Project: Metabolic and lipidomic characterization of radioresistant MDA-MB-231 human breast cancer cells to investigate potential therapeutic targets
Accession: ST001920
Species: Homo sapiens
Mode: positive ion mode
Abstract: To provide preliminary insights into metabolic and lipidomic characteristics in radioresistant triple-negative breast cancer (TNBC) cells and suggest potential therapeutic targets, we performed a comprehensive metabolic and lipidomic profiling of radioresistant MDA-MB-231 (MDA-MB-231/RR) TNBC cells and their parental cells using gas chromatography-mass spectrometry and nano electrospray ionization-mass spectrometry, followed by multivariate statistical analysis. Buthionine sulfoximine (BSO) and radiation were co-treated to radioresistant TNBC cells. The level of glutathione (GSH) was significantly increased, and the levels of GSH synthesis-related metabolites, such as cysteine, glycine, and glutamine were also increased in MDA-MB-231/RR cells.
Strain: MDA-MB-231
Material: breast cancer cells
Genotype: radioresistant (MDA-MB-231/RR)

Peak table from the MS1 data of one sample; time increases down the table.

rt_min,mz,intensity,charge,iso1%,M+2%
1.97,776.0,2.8e4,-,-,-
1.97,759.8,3.8e4,-,-,-
1.97,615.2,2.5e4,-,-,-
1.97,1008.7,2.3e4,-,-,-
1.97,718.2,1.8e4,-,-,-
1.97,1169.2,3.5e4,-,-,-
1.97,784.5,3.4e4,-,-,-
1.97,720.0,2.7e4,-,-,-
1.97,747.0,2.1e4,-,-,-
1.97,811.9,2.0e4,-,-,-
1.97,671.2,1.9e4,-,-,-
1.98,762.9,2.6e4,-,-,-
1.98,790.5,2.6e4,-,-,-
1.98,508.6,2.4e4,-,-,-
1.98,577.4,1.8e4,-,-,-
1.98,537.4,2.0e4,-,-,-
1.98,566.4,1.8e4,-,-,-
1.98,811.7,2.1e4,-,-,-
1.99,985.0,1.9e4,-,-,-
1.99,734.8,3.0e4,-,-,-
